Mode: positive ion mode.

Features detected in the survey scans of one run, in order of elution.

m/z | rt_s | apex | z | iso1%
473.359 | 975 | 8.9e1 | - | -
497.470 | 975 | 8.8e1 | - | -
555.550 | 975 | 8.5e1 | - | -
541.529 | 975 | 7.4e1 | - | -
686.641 | 975 | 5.7e1 | - | -
624.507 | 975 | 4.2e1 | - | -
760.554 | 975 | 3.6e1 | - | -
720.704 | 975 | 3.6e1 | - | -
413.268 | 975 | 3.4e1 | - | -
596.582 | 976 | 1.3e2 | - | -
658.483 | 976 | 1.3e2 | 1 | 54
660.610 | 976 | 1.1e2 | - | -
633.569 | 976 | 9.0e1 | - | -
613.496 | 976 | 8.8e1 | - | -
668.577 | 976 | 8.4e1 | - | -
686.504 | 976 | 7.8e1 | - | -
542.541 | 976 | 6.0e1 | - | -
574.402 | 976 | 5.9e1 | - | -
643.193 | 976 | 5.7e1 | - | -
371.092 | 976 | 4.9e1 | - | -
679.650 | 976 | 4.6e1 | - | -
215.124 | 976 | 3.2e1 | - | -
526.518 | 976 | 1.3e2 | 1 | 42
642.197 | 976 | 7.9e1 | - | -
575.418 | 976 | 7.1e1 | - | -
434.355 | 976 | 5.3e1 | - | -
149.024 | 976 | 5.2e1 | - | -
402.283 | 976 | 4.6e1 | - | -
444.334 | 976 | 4.5e1 | - | -
717.530 | 976 | 3.7e1 | - | -
251.180 | 976 | 3.4e1 | - | -
481.427 | 977 | 1.0e2 | - | -
465.391 | 977 | 9.8e1 | - | -
380.312 | 977 | 9.5e1 | - | -
517.426 | 977 | 9.0e1 | - | -
477.389 | 977 | 8.4e1 | - | -
499.379 | 977 | 8.0e1 | - | -
502.415 | 977 | 7.8e1 | - | -
746.550 | 977 | 7.5e1 | - | -
488.393 | 977 | 7.1e1 | - | -
407.327 | 977 | 5.7e1 | - | -
631.172 | 977 | 5.0e1 | - | -
365.278 | 977 | 4.6e1 | - | -
747.526 | 977 | 4.2e1 | - | -
369.314 | 977 | 3.9e1 | - | -
737.582 | 977 | 3.8e1 | - | -
570.586 | 977 | 3.7e1 | - | -
705.503 | 977 | 3.7e1 | - | -
547.482 | 977 | 1.4e2 | - | -
646.592 | 977 | 1.2e2 | - | -
464.399 | 977 | 1.1e2 | - | -
461.368 | 977 | 8.5e1 | - | -
499.389 | 977 | 8.0e1 | - | -
658.610 | 977 | 7.0e1 | - | -
363.292 | 977 | 3.7e1 | - | -
595.571 | 978 | 1.2e2 | - | -
644.585 | 978 | 1.1e2 | - | -
527.414 | 978 | 9.6e1 | - | -
514.414 | 978 | 8.2e1 | - | -
473.351 | 978 | 7.6e1 | - | -
458.352 | 978 | 5.5e1 | - | -
644.455 | 978 | 5.2e1 | - | -
605.557 | 978 | 1.2e2 | - | -
535.480 | 978 | 1.2e2 | - | -
577.527 | 978 | 1.2e2 | - | -
394.337 | 978 | 6.2e1 | - | -
663.634 | 978 | 5.2e1 | - | -
611.606 | 978 | 5.1e1 | - | -
511.376 | 978 | 4.8e1 | - | -
760.569 | 978 | 4.5e1 | - | -
678.246 | 978 | 4.5e1 | - | -
654.240 | 978 | 4.4e1 | - | -
182.962 | 978 | 4.2e1 | - | -
677.657 | 978 | 4.0e1 | - | -
403.290 | 978 | 3.7e1 | - | -
703.660 | 978 | 3.2e1 | - | -
382.324 | 978 | 3.1e1 | - | -
549.497 | 979 | 1.2e2 | - | -
640.266 | 979 | 9.7e1 | 1 | 41
463.379 | 979 | 8.3e1 | - | -
622.254 | 979 | 7.1e1 | - | -
439.379 | 979 | 7.1e1 | - | -
671.244 | 979 | 6.8e1 | - | -
659.605 | 979 | 5.4e1 | - | -
527.514 | 979 | 5.0e1 | - | -
645.221 | 979 | 4.6e1 | - | -
744.560 | 979 | 4.4e1 | - | -
716.674 | 979 | 4.1e1 | - | -
934.681 | 979 | 3.6e1 | - | -
679.415 | 979 | 3.5e1 | - | -
642.556 | 979 | 1.0e2 | - | -
425.358 | 979 | 9.0e1 | - | -
623.266 | 979 | 7.8e1 | - | -
486.386 | 979 | 6.8e1 | - | -
638.255 | 979 | 6.6e1 | - | -
673.264 | 979 | 6.2e1 | - | -
355.289 | 979 | 5.7e1 | - | -
661.611 | 979 | 5.2e1 | - | -
1212.528 | 980 | 1.2e2 | - | -
638.616 | 980 | 1.0e2 | - | -
